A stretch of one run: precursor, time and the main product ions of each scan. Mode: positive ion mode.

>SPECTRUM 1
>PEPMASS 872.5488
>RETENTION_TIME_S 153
m/z (Th)  rel_int
86.9997  0.09
89.0156  0.42
93.0115  0.05
106.0252  0.02
107.0306  0.03
117.0536  0.03
131.0342  0.08
132.0085  0.04
133.0501  1.00
134.0537  0.08
175.0672  0.10
177.0830  0.46
178.0866  0.06
219.0976  0.04
221.1147  0.13
225.0788  0.03
265.1444  0.06
269.0741  0.05
283.1572  0.03
309.1747  0.04
343.1167  0.32
344.1206  0.09
353.2062  0.04
361.1274  0.02
396.1599  0.03
397.2331  0.03
417.1581  0.18
418.1613  0.05
435.1697  0.14
436.1713  0.05
457.1529  0.04
485.2909  0.02
855.5253  0.13
856.5239  0.06
872.5497  0.23

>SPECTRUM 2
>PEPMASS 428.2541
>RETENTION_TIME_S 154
m/z (Th)  rel_int
72.9805  0.17
86.9996  0.16
89.0154  0.91
99.0021  0.15
102.0259  0.18
109.0251  0.13
111.0381  0.15
119.0460  0.12
121.0265  0.12
123.0432  0.15
124.0444  0.13
127.0384  0.16
133.0503  1.00
135.0470  0.15
137.0617  0.13
139.0418  0.15
144.0139  0.19
145.0678  0.12
149.0639  0.12
151.0416  0.12
151.0777  0.12
153.0589  0.20
161.0653  0.15
165.0610  0.22
167.0770  0.14
175.0822  0.10
177.0829  0.28
191.0783  0.12
193.0943  0.11
195.0746  0.11
205.0981  0.10
207.1126  0.11
209.0919  0.11
281.0898  0.12
425.2071  0.13
426.2126  0.18

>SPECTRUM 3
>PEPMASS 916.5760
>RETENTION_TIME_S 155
m/z (Th)  rel_int
86.9998  0.09
89.0154  0.51
90.0189  0.03
117.0519  0.04
131.0346  0.10
133.0503  1.00
134.0527  0.05
135.0661  0.02
175.0667  0.09
177.0838  0.55
178.0888  0.04
219.0991  0.07
221.1150  0.12
239.1277  0.02
244.1435  0.02
265.1439  0.04
267.1414  0.02
283.1569  0.04
309.1743  0.04
343.1140  0.05
353.2024  0.06
417.1540  0.04
435.1680  0.02
899.5499  0.14
900.5536  0.07
914.4916  0.02
916.5809  0.26

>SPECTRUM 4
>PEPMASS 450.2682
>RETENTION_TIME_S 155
m/z (Th)  rel_int
89.0152  1.00
99.0009  0.23
102.0256  0.27
107.0450  0.22
109.0256  0.19
111.0389  0.20
119.0478  0.19
123.0425  0.43
124.0446  0.33
125.0237  0.21
132.0083  0.37
133.0502  0.88
135.0456  0.22
141.0560  0.20
145.0683  0.19
149.0628  0.30
151.0415  0.22
151.0784  0.30
153.0593  0.36
157.0687  0.21
165.0607  0.35
167.0756  0.36
173.0658  0.23
175.0821  0.24
177.0887  0.25
179.0771  0.21
183.0742  0.24
191.0791  0.21
205.0948  0.40
207.0694  0.28
208.0712  0.31
223.1123  0.19
269.0715  0.28
343.1165  0.21
417.1554  0.24
448.2446  0.20

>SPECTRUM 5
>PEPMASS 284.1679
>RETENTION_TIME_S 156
m/z (Th)  rel_int
69.0207  0.07
79.0077  0.21
81.0241  1.00
82.0282  0.08
83.9992  0.42
93.0263  0.07
95.0072  0.06
95.0427  0.47
97.0225  0.09
99.0023  0.08
102.0140  0.19
105.0295  0.06
107.0447  0.07
109.0254  0.07
119.0474  0.12
123.0432  0.17
125.0228  0.16
130.0132  0.38
131.0491  0.07
133.0658  0.06
135.0456  0.10
137.0612  0.10
137.0974  0.17
143.0517  0.07
145.0669  0.10
147.0468  0.13
147.0831  0.07
148.0271  0.25
149.0615  0.08
159.0846  0.08
161.0648  0.09
165.0608  0.19
183.0734  0.18
184.1425  0.07
189.0988  0.07
207.0764  0.08

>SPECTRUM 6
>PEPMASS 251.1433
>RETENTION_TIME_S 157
m/z (Th)  rel_int
79.0081  0.29
81.0247  0.54
85.0191  0.27
91.0112  0.32
93.0265  0.85
95.0067  0.34
95.0434  0.36
99.0009  0.23
105.0292  0.71
107.0459  0.69
109.0244  0.67
109.0616  0.23
111.0409  0.63
119.0474  0.89
121.0260  0.31
121.0637  0.38
123.0429  1.00
125.0593  0.56
129.0328  0.38
131.0496  0.57
133.0648  0.72
135.0454  0.61
142.0435  0.40
145.0309  0.23
145.0677  0.85
147.0479  0.35
147.0837  0.43
149.0622  0.61
151.0781  0.30
157.0680  0.66
158.0736  0.23
159.0494  0.22
159.0848  0.33
163.0799  0.22
175.0824  0.59
193.0941  0.24

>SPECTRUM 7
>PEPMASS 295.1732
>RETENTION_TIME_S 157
m/z (Th)  rel_int
91.0106  0.17
93.0269  0.42
95.0067  0.35
95.0424  0.32
97.0228  0.18
99.0020  0.49
105.0288  0.41
107.0444  0.57
109.0251  0.65
109.0616  0.15
111.0407  0.23
119.0469  0.44
121.0270  0.20
121.0639  0.32
123.0427  0.53
125.0588  0.28
131.0489  0.39
133.0657  0.45
135.0450  1.00
136.0491  0.16
137.0612  0.27
143.0521  0.25
145.0681  0.31
147.0461  0.20
147.0837  0.26
149.0634  0.39
153.0588  0.53
157.0693  0.52
159.0851  0.87
160.0882  0.16
161.0650  0.34
173.0669  0.15
173.1020  0.16
175.0833  0.19
183.0876  0.17
201.1006  0.27

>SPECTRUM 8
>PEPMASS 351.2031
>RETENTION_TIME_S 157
m/z (Th)  rel_int
81.0231  0.25
95.0065  0.25
99.0024  0.27
105.0289  0.22
107.0455  0.24
109.0249  0.45
119.0474  0.39
121.0273  0.25
123.0432  0.39
125.0225  0.23
131.0498  0.32
133.0648  0.45
135.0456  0.53
137.0614  0.22
145.0677  0.56
147.0464  0.24
147.0834  0.28
149.0634  0.48
151.0433  0.24
151.0795  0.24
153.0587  0.39
157.0701  0.30
159.0860  0.55
161.0649  0.35
162.0969  1.00
163.0804  0.25
165.0601  0.23
173.0682  0.23
175.0826  0.26
187.0847  0.30
190.0583  0.31
191.0782  0.26
197.1041  0.23
205.0971  0.36
244.1368  0.74
349.1249  0.46

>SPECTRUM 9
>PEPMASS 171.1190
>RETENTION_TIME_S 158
m/z (Th)  rel_int
71.9963  1.00
72.9994  0.08
83.0403  0.29
89.0273  0.24
91.0126  0.03
95.0446  0.02
104.0101  0.03
105.0307  0.04
109.0245  0.03
111.0058  0.02
111.0425  0.03
115.0171  0.02
116.0249  0.02
117.0311  0.02
119.0227  0.02
123.0414  0.07
127.0170  0.02
128.0260  0.12
129.0348  0.05
131.0472  0.03
141.0363  0.06
143.0522  0.02
144.0590  0.02
145.0674  0.03
154.0484  0.03
155.0280  0.10
155.0529  0.04
156.0602  0.06
157.0662  0.04
158.0435  0.04
171.1195  0.30

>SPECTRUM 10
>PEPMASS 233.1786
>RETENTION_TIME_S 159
m/z (Th)  rel_int
68.9960  0.39
76.9913  0.05
83.0402  0.05
91.0113  0.10
93.0266  0.04
95.0434  0.04
105.0288  0.08
109.0243  0.08
111.0402  0.06
117.0327  0.06
119.0460  0.05
128.0259  0.04
131.0502  0.05
133.0274  0.08
133.0652  0.06
135.0445  0.10
142.0420  0.08
143.0501  0.09
144.0229  0.05
145.0322  0.12
145.0650  0.10
147.0459  0.05
147.0843  0.06
149.0639  0.04
151.0903  0.93
152.0921  0.08
156.0591  0.07
157.0672  0.08
159.0837  0.07
171.0859  0.04
172.0563  0.04
173.0667  0.09
175.0844  0.06
190.0661  0.04
214.0624  0.04
233.1790  1.00

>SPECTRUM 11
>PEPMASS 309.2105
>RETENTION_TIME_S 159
m/z (Th)  rel_int
93.0265  0.48
95.0426  0.45
99.0023  0.56
105.0293  0.47
106.0254  0.53
107.0446  0.70
109.0248  0.73
109.0626  0.37
111.0405  0.60
119.0476  0.86
121.0267  0.55
121.0635  0.66
123.0427  0.91
126.0003  0.42
127.0383  0.63
131.0490  0.57
132.0088  0.67
133.0653  0.82
135.0451  1.00
143.0514  0.45
145.0672  0.70
147.0474  0.39
147.0822  0.39
149.0628  0.72
151.0431  0.47
151.0786  0.41
153.0583  0.41
157.0705  0.49
159.0854  0.58
161.0646  0.49
163.0795  0.38
175.0827  0.66
187.0850  0.37
193.0948  0.38
277.0549  0.40
307.1353  0.85

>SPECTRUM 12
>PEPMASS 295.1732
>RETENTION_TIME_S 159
m/z (Th)  rel_int
91.0103  0.13
93.0263  0.23
95.0428  0.22
97.0222  0.18
99.0013  0.23
105.0285  0.28
107.0449  0.44
109.0243  0.47
111.0412  0.20
119.0480  0.30
121.0632  0.10
123.0431  0.36
125.0588  0.23
127.0385  0.11
131.0491  0.28
133.0653  0.33
135.0452  0.97
136.0479  0.13
137.0605  0.20
143.0508  0.18
145.0674  0.25
147.0837  0.16
149.0628  0.21
151.0800  0.12
153.0582  1.00
154.0630  0.12
157.0695  0.28
159.0488  0.15
159.0856  0.34
161.0643  0.21
165.0965  0.11
173.0670  0.16
175.0821  0.21
193.0949  0.22
201.1004  0.11
211.1098  0.11

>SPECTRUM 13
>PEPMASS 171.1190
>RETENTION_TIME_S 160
m/z (Th)  rel_int
71.9963  1.00
72.9987  0.03
83.0399  0.21
89.0267  0.24
95.0422  0.02
123.0428  0.02
128.0231  0.03
129.0322  0.03
141.0344  0.02
155.0270  0.02
171.1194  0.19

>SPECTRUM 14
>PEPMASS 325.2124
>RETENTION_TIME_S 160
m/z (Th)  rel_int
84.0357  0.19
86.0518  0.41
91.0104  1.00
92.0134  0.07
93.0271  0.04
95.0427  0.05
105.0275  0.05
107.0447  0.04
109.0239  0.06
111.0034  0.04
119.0476  0.06
121.0260  0.04
123.0432  0.11
127.0381  0.04
131.0491  0.05
133.0653  0.07
135.0453  0.05
137.0596  0.05
139.0413  0.05
145.0675  0.07
147.0468  0.04
148.0800  0.05
149.0624  0.08
151.0422  0.04
151.0794  0.04
153.0585  0.04
157.0694  0.05
159.0855  0.05
161.0656  0.05
163.0806  0.04
175.0815  0.04
179.0766  0.03
233.1423  0.84
234.1458  0.15
323.1309  0.04
325.2139  0.09

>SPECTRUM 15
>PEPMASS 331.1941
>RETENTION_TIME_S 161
m/z (Th)  rel_int
93.0267  0.13
95.0432  0.18
99.0017  0.15
105.0286  0.17
107.0453  0.27
109.0255  0.21
111.0405  0.18
119.0475  0.38
121.0630  0.27
123.0419  0.36
125.0223  0.28
125.0587  0.18
131.0486  0.21
133.0646  0.24
135.0452  0.43
137.0622  0.19
139.0406  0.19
141.0564  0.18
143.0509  0.15
145.0670  0.33
147.0831  0.13
149.0268  0.14
149.0621  0.29
153.0586  0.18
157.0681  0.25
159.0859  0.27
161.0648  0.15
165.0605  0.20
171.0873  0.16
173.0671  0.16
173.1026  0.20
175.0816  0.21
177.0968  0.14
189.1007  0.15
329.1793  0.34
331.1968  1.00

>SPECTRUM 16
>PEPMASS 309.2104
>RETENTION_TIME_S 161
m/z (Th)  rel_int
81.0242  0.48
93.0260  0.60
95.0062  0.38
105.0289  0.72
107.0457  0.43
109.0254  0.67
109.0619  0.43
111.0399  0.57
119.0479  0.77
121.0269  0.49
121.0630  0.44
123.0428  0.90
125.0218  0.41
125.0595  0.41
131.0500  0.47
133.0656  0.94
135.0455  1.00
137.0620  0.47
143.0499  0.39
145.0678  0.84
147.0458  0.49
147.0839  0.63
149.0632  0.83
151.0419  0.43
157.0689  0.58
159.0485  0.48
159.0863  0.58
161.0650  0.47
163.0799  0.56
169.0721  0.38
171.0860  0.40
173.1039  0.59
175.0821  0.46
187.0854  0.40
189.1010  0.43
217.0998  0.40

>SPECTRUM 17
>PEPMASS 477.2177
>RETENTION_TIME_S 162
m/z (Th)  rel_int
81.0234  0.05
93.0116  0.04
93.0260  0.04
99.0020  0.05
99.0385  0.10
106.0245  0.11
109.0246  0.05
117.0518  0.13
123.0419  0.06
127.0391  0.04
132.0082  1.00
133.0117  0.10
133.0659  0.04
135.0457  0.06
135.0667  0.09
137.0616  0.05
145.0671  0.05
149.0626  0.04
150.0224  0.24
151.0402  0.05
151.0791  0.04
153.0585  0.05
155.0748  0.04
157.0690  0.04
161.0646  0.05
165.0606  0.04
167.0753  0.06
171.0848  0.04
175.0828  0.06
225.0797  0.14
269.0732  0.13
325.1030  0.06
343.1163  0.04
405.2360  0.04
459.2086  0.06
475.2557  0.15

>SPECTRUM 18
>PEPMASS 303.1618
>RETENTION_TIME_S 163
m/z (Th)  rel_int
93.0275  0.07
95.0424  0.07
97.0210  0.05
105.0293  0.05
106.0453  0.07
107.0446  0.10
109.0246  0.06
109.0598  0.04
111.0415  0.06
113.0213  0.05
119.0477  0.11
121.0272  0.07
121.0626  0.09
123.0437  0.08
129.0334  0.04
131.0497  0.07
133.0282  0.04
133.0631  0.04
135.0452  0.08
135.0821  0.04
137.0605  0.04
143.0507  0.08
144.0568  0.04
145.0666  0.08
147.0849  0.10
159.0857  0.08
163.0808  0.13
169.0663  0.05
171.0873  0.05
173.1018  0.07
175.0836  0.06
185.1039  0.04
199.0264  0.05
201.0213  0.06
219.0327  0.05
303.1620  1.00

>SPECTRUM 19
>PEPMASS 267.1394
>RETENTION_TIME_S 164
m/z (Th)  rel_int
81.0248  0.31
91.0104  0.42
93.0262  0.51
95.0060  0.29
95.0421  0.40
99.0017  0.32
105.0293  0.93
107.0453  0.53
109.0243  0.60
119.0470  1.00
121.0283  0.40
121.0634  0.51
123.0431  0.90
125.0213  0.37
128.0257  0.29
131.0490  0.60
133.0656  0.69
135.0445  0.59
135.0822  0.29
137.0616  0.29
143.0513  0.49
145.0669  0.90
147.0479  0.60
149.0638  0.62
151.0421  0.42
156.0627  0.30
157.0688  0.30
159.0862  0.47
161.0648  0.29
161.1043  0.36
163.0811  0.48
171.0870  0.36
173.0662  0.43
175.0813  0.46
189.1007  0.48
191.0807  0.40

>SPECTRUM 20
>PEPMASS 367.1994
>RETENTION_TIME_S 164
m/z (Th)  rel_int
93.0268  0.60
95.0058  0.48
95.0428  0.45
97.0222  0.53
99.0022  0.71
107.0458  0.57
109.0246  0.88
109.0608  0.45
111.0415  0.61
119.0474  0.63
123.0426  0.98
125.0220  0.46
133.0662  0.82
135.0454  0.79
137.0606  0.45
139.0408  0.57
145.0673  1.00
147.0842  0.66
149.0634  0.77
151.0421  0.47
151.0787  0.39
153.0226  0.42
153.0576  0.63
157.0688  0.44
159.0854  0.50
161.0651  0.62
163.0808  0.44
165.0604  0.73
171.0878  0.49
175.0821  0.42
179.0788  0.46
189.1007  0.48
191.0789  0.51
205.0971  0.64
365.1836  0.97
367.1946  0.46

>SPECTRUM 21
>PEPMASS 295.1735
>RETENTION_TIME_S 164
m/z (Th)  rel_int
91.0104  0.33
93.0262  0.52
95.0060  0.33
95.0427  0.48
97.0229  0.34
99.0014  0.46
105.0287  0.64
107.0454  0.78
109.0251  0.77
111.0400  0.46
117.0311  0.35
119.0470  0.77
121.0638  0.47
123.0426  0.95
125.0231  0.33
125.0591  0.48
131.0490  0.65
133.0659  1.00
135.0446  0.81
137.0613  0.37
139.0412  0.38
143.0511  0.38
145.0675  0.56
147.0469  0.37
147.0842  0.54
149.0626  0.79
151.0428  0.37
153.0594  0.96
157.0697  0.90
159.0851  0.62
161.0652  0.39
171.0877  0.40
173.0658  0.37
175.0839  0.59
177.0979  0.38
201.1020  0.49

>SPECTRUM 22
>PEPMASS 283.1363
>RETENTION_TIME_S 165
m/z (Th)  rel_int
81.0238  0.52
91.0104  0.52
93.0266  0.43
97.0223  0.60
99.0026  0.60
105.0285  0.50
107.0453  0.97
109.0247  0.57
111.0398  0.32
119.0473  0.95
121.0258  0.35
121.0640  0.70
123.0426  1.00
125.0224  0.34
129.0334  0.38
131.0493  0.46
133.0652  1.00
135.0448  0.76
135.0820  0.45
137.0614  0.54
139.0399  0.46
143.0511  0.39
145.0662  0.78
147.0471  0.43
147.0824  0.44
156.0599  0.34
157.0702  0.43
159.0853  0.82
161.0649  0.33
163.0432  0.36
163.0810  0.72
165.0597  0.39
173.0682  0.34
173.1024  0.36
205.0977  0.67
281.1528  0.53

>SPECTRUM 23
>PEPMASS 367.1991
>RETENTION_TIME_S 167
m/z (Th)  rel_int
93.0260  0.42
95.0062  0.40
95.0428  0.42
97.0224  0.41
99.0023  0.85
105.0290  0.39
107.0456  0.89
109.0250  0.89
111.0414  0.46
119.0471  0.76
121.0626  0.54
123.0423  1.00
127.0387  0.41
131.0499  0.62
133.0656  0.67
135.0450  0.86
137.0604  0.35
145.0676  0.86
147.0471  0.47
147.0832  0.69
149.0620  0.72
157.0681  0.46
159.0850  0.60
161.0646  0.40
163.0800  0.43
165.0597  0.39
167.0764  0.47
171.0865  0.35
175.0823  0.55
177.0616  0.43
179.0775  0.42
185.1016  0.41
187.0838  0.52
201.1008  0.39
205.0965  0.60
365.1822  0.85

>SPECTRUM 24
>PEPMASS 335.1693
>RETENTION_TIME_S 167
m/z (Th)  rel_int
91.0108  0.12
95.0075  0.08
97.0232  0.08
99.0026  0.08
105.0287  0.13
107.0457  0.19
109.0248  0.11
111.0052  0.08
119.0476  0.19
121.0646  0.10
123.0426  0.18
125.0590  0.12
131.0497  0.09
133.0668  0.21
135.0444  0.18
143.0517  0.16
145.0675  0.18
147.0475  0.11
147.0833  0.11
149.0642  0.15
151.0421  0.08
151.0784  0.09
157.0694  0.09
159.0844  0.16
161.0652  0.17
163.0815  0.07
169.0707  0.10
171.0868  0.11
173.0652  0.08
173.1039  0.11
175.0822  0.10
187.0833  0.07
197.1051  0.08
213.1021  0.07
333.1528  0.11
335.1699  1.00

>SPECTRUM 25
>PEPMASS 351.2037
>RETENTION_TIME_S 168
m/z (Th)  rel_int
93.0265  0.24
99.0023  0.23
105.0289  0.22
107.0449  0.35
109.0248  0.40
119.0477  0.25
121.0277  0.20
121.0636  0.21
123.0430  0.50
125.0592  0.18
131.0494  0.21
133.0653  0.35
135.0453  0.47
137.0621  0.24
141.0558  0.17
145.0670  0.41
147.0459  0.16
147.0836  0.32
149.0636  0.32
151.0427  0.16
151.0792  0.38
153.0589  1.00
157.0694  0.23
159.0854  0.31
161.0643  0.18
161.1012  0.16
163.0813  0.21
165.0613  0.20
171.0869  0.17
173.1035  0.19
175.0822  0.27
177.0624  0.17
187.0845  0.24
193.0954  0.24
349.1863  0.24
351.2001  0.21

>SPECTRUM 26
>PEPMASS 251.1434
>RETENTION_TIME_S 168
m/z (Th)  rel_int
81.0243  0.21
85.0192  0.18
91.0112  0.44
93.0268  0.35
95.0441  0.22
105.0290  1.00
107.0454  0.71
109.0250  0.36
117.0305  0.22
119.0478  0.69
121.0261  0.18
121.0625  0.29
123.0431  0.52
125.0585  0.29
128.0240  0.23
129.0333  0.28
131.0493  0.53
133.0660  0.80
135.0445  0.21
135.0819  0.16
137.0638  0.18
142.0433  0.16
143.0495  0.24
145.0679  0.31
147.0833  0.51
149.0634  0.36
151.0777  0.16
156.0604  0.23
157.0694  0.55
159.0845  0.34
161.0660  0.23
173.1025  0.28
175.0821  0.34
187.1205  0.17
189.0979  0.17
191.1169  0.22

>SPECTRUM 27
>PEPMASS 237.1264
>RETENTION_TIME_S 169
m/z (Th)  rel_int
79.0081  0.07
91.0113  0.07
95.0070  0.07
105.0279  0.27
107.0074  0.10
107.0442  0.13
109.0248  0.10
109.0601  0.09
117.0314  0.10
119.0479  0.23
121.0629  0.12
123.0436  0.11
129.0323  0.09
131.0472  0.10
133.0301  0.08
133.0659  0.20
135.0445  0.17
137.0270  0.07
142.0431  0.09
145.0667  0.08
147.0858  0.08
149.0636  0.12
151.0805  0.07
159.0850  0.19
161.0642  0.13
161.1020  0.08
163.0446  0.08
163.0798  0.07
173.1026  0.08
177.0629  0.09
179.0444  0.18
179.0763  0.09
192.0537  0.29
193.0612  0.30
194.0692  1.00
195.0741  0.16

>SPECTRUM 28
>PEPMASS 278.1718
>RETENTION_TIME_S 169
m/z (Th)  rel_int
84.0359  0.05
91.0107  0.35
92.0142  0.03
103.0126  0.04
105.0292  0.50
106.0330  0.04
115.0151  0.10
117.0315  0.52
118.0343  0.05
119.0473  0.03
128.0255  0.03
129.0330  0.21
141.0358  0.08
153.0371  0.04
155.0532  0.38
156.0569  0.05
178.0490  0.26
179.0563  0.35
180.0600  0.05
190.0499  0.04
191.0583  0.93
192.0642  0.24
193.0738  0.14
203.0595  0.21
204.0670  0.28
205.0759  0.49
206.0786  0.08
207.0915  0.05
216.0686  0.03
217.0766  0.08
218.0853  0.65
219.0878  0.12
231.0938  0.05
233.1105  1.00
234.1138  0.15
278.1724  0.51

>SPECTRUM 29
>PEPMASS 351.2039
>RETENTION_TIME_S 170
m/z (Th)  rel_int
91.0109  0.29
93.0269  0.31
95.0431  0.33
99.0023  0.30
105.0291  0.39
107.0450  0.42
109.0254  0.57
109.0609  0.32
111.0411  0.26
119.0471  0.63
121.0266  0.29
121.0635  0.30
123.0428  0.58
131.0498  0.50
133.0654  0.76
135.0454  0.46
137.0605  0.34
145.0673  0.66
147.0466  0.27
147.0839  0.43
149.0634  0.55
151.0787  0.38
153.0588  0.25
157.0693  0.35
159.0846  0.45
161.0636  0.70
163.0802  0.31
165.0609  0.43
171.0867  0.32
175.0828  0.43
187.0832  0.38
189.1000  0.32
217.0369  0.30
304.0914  0.33
349.1869  1.00
351.2009  0.42

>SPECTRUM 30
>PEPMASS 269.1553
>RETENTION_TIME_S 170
m/z (Th)  rel_int
93.0256  0.06
95.0422  0.05
105.0292  0.10
107.0457  0.11
109.0247  0.05
111.0411  0.09
119.0479  0.11
121.0268  0.04
121.0634  0.08
123.0427  0.11
123.0791  0.04
131.0489  0.04
133.0653  0.10
137.0609  0.08
142.0314  0.08
143.0378  0.05
145.0672  0.06
147.0834  0.09
149.0630  0.06
149.0993  0.04
157.0687  0.04
169.0474  0.14
175.0825  0.05
181.0475  0.38
182.0531  0.07
209.0463  0.44
210.0518  0.16
211.0589  0.06
213.0427  0.06
218.0584  0.12
223.0631  0.08
233.0845  0.24
235.0647  0.06
236.0713  0.06
251.0971  1.00
252.1021  0.16

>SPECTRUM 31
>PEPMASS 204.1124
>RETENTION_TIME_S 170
m/z (Th)  rel_int
79.0081  0.04
81.0238  0.02
91.0106  1.00
92.0147  0.08
103.0130  0.06
105.0009  0.03
105.0294  0.35
106.0331  0.02
115.0152  0.08
116.0225  0.03
117.0312  0.41
118.0352  0.02
119.0475  0.03
128.0264  0.12
129.0331  0.10
130.0399  0.04
131.0128  0.03
131.0482  0.05
141.0345  0.08
142.0405  0.03
143.0512  0.18
144.0544  0.05
145.0314  0.07
145.0672  0.46
146.0703  0.07
154.0466  0.03
155.0286  0.06
159.0478  0.03
159.0856  0.05
160.0884  0.02
161.0634  0.02
162.0623  0.02
169.0711  0.03
202.0517  0.08
204.1109  0.04

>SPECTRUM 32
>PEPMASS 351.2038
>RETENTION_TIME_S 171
m/z (Th)  rel_int
95.0419  0.14
105.0293  0.13
107.0445  0.29
109.0247  0.16
109.0614  0.37
111.0407  0.11
119.0466  0.17
121.0626  0.12
123.0437  0.21
125.0591  0.14
131.0492  0.12
133.0657  0.35
135.0454  0.40
137.0612  0.22
143.0264  0.26
145.0677  0.17
147.0840  0.15
149.0625  0.18
151.0432  0.13
151.0794  0.20
153.0604  0.13
157.0682  0.16
159.0852  0.19
161.0647  0.19
163.0820  0.13
175.0833  0.14
177.0983  0.15
179.0773  0.14
189.0388  0.14
217.0362  0.15
217.1350  0.20
233.1676  1.00
234.1716  0.21
304.0923  0.21
349.1842  0.15
351.2025  0.16

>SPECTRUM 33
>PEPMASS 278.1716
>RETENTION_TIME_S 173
m/z (Th)  rel_int
91.0109  0.15
93.0258  0.05
105.0289  0.20
107.0452  0.05
109.0261  0.04
112.9901  0.19
117.0311  0.14
119.0489  0.07
121.0634  0.04
123.0437  0.08
126.0002  0.16
129.0339  0.07
135.0454  0.08
143.0507  0.05
144.0136  1.00
145.0174  0.08
145.0673  0.04
146.0087  0.05
155.0538  0.10
156.0585  0.04
157.0683  0.03
159.0849  0.04
161.1006  0.04
178.0495  0.05
179.0567  0.07
191.0584  0.19
192.0618  0.04
193.0615  0.04
203.0589  0.08
204.0665  0.08
205.0753  0.14
218.0858  0.18
219.0898  0.04
233.1106  0.20
234.1130  0.05
278.1734  0.10

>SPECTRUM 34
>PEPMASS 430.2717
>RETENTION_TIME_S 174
m/z (Th)  rel_int
97.0232  0.38
105.0296  0.36
107.0449  0.80
109.0245  0.71
109.0613  0.41
119.0466  0.55
121.0637  0.46
123.0431  0.91
125.0587  0.79
129.0552  1.00
133.0651  0.49
135.0459  0.57
137.0609  0.49
139.0412  0.39
145.0673  0.71
147.0482  0.36
147.0842  0.46
149.0622  0.51
151.0427  0.46
157.0683  0.41
159.0847  0.35
161.0647  0.53
161.1010  0.43
163.0810  0.42
165.0611  0.43
167.0765  0.37
171.0856  0.40
173.0674  0.35
173.1014  0.38
175.0843  0.41
177.0992  0.35
185.1044  0.38
189.0990  0.38
191.0803  0.33
209.0970  0.32
231.1156  0.45

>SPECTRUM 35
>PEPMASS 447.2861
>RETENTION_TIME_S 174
m/z (Th)  rel_int
95.0055  0.05
99.0019  0.09
107.0455  0.06
109.0248  0.09
119.0479  0.06
121.0268  0.06
121.0633  0.06
123.0427  0.12
125.0597  0.08
127.0384  0.07
133.0649  0.09
135.0444  0.10
137.0596  0.06
143.0512  0.05
145.0674  0.10
147.0469  0.05
149.0629  0.06
151.0433  0.07
153.0587  0.07
157.0692  0.06
159.0851  0.07
161.0641  0.06
163.0808  0.06
165.0618  0.09
167.0763  0.07
171.0868  0.06
173.0655  0.06
175.0822  0.07
177.0990  0.06
183.0742  0.05
197.1041  0.06
205.0969  0.06
419.1953  0.20
445.2138  0.08
445.2678  0.10
447.2856  1.00

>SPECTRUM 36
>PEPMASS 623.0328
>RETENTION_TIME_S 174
m/z (Th)  rel_int
287.9302  0.05
289.9261  0.06
290.9125  0.04
329.9448  0.04
331.9395  0.11
351.9471  0.07
373.9532  0.04
393.9604  0.17
413.9673  0.15
415.9637  0.12
455.9838  0.18
457.9777  0.05
475.9890  0.19
477.9847  0.35
478.9838  0.05
540.0031  0.94
541.0056  0.10
558.0134  0.30
621.3592  0.06
623.0316  1.00

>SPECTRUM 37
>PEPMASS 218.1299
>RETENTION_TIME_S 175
m/z (Th)  rel_int
91.0105  1.00
92.0137  0.07
100.0350  0.02
103.0135  0.04
105.0294  0.30
106.0329  0.03
114.0521  0.03
115.0154  0.09
116.0221  0.03
117.0311  0.43
118.0348  0.05
119.0478  0.02
126.0541  0.06
128.0256  0.11
129.0332  0.33
130.0405  0.11
131.0486  0.04
132.0470  0.02
140.0716  0.02
141.0349  0.05
142.0430  0.03
143.0515  0.19
144.0546  0.03
145.0300  0.02
145.0674  0.55
146.0697  0.07
154.0436  0.03
157.0690  0.10
158.0716  0.02
159.0854  0.05
169.0704  0.06
176.0779  0.07
187.0846  0.04
216.1150  0.05
218.1302  0.28

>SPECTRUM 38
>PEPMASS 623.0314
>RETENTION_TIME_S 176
m/z (Th)  rel_int
289.9243  0.06
331.9392  0.08
351.9480  0.06
393.9609  0.16
413.9680  0.10
415.9633  0.10
455.9799  0.14
457.9793  0.05
475.9884  0.16
477.9836  0.33
540.0032  0.88
541.0063  0.10
558.0150  0.29
559.0159  0.04
621.3556  0.05
623.0328  1.00

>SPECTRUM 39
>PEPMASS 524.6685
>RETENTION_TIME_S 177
m/z (Th)  rel_int
106.0244  0.24
107.0274  0.03
113.9984  0.13
123.0427  0.04
135.0456  0.03
139.0407  0.03
147.0830  0.03
153.0591  0.03
159.0857  0.02
160.0114  1.00
161.0147  0.09
162.0084  0.04
163.0543  0.04
165.0612  0.03
173.0417  0.06
183.0753  0.03
189.0416  0.03
191.0537  0.05
200.0109  0.03
201.0404  0.12
208.0828  0.07
209.0920  0.04
213.0421  0.03
217.0388  0.08
241.0406  0.03
248.0820  0.03
259.0522  0.17
287.0690  0.04
306.1084  0.03
324.1237  0.02
333.0769  0.47
334.0811  0.09
335.0767  0.03
336.1220  0.04
381.1443  0.03
438.1697  0.02

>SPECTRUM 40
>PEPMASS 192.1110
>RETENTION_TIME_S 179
m/z (Th)  rel_int
71.9958  0.02
91.0107  0.49
92.0144  0.04
100.0330  0.02
109.0249  0.19
110.0294  0.03
118.0262  0.02
119.0116  1.00
120.0153  0.09
135.0461  0.02
192.1112  0.09

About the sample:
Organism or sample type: Pseudo-nitzschia multistriata
Acquired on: impact HD
Study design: and exo-metabolomes of different Pseudo-nitzschia multistriata diatom strains were profiled by LC-MS/MS. Cell pellets (endometabolome) and culture medium extracts (exometabolome) from many strains were analysed, together with medium blanks and QC runs.
Sample: material: culture supernatant (exometabolome); extract: methanol; C18 solid phase extraction
Dataset: Pseudo-nitzschia multistriata
Repository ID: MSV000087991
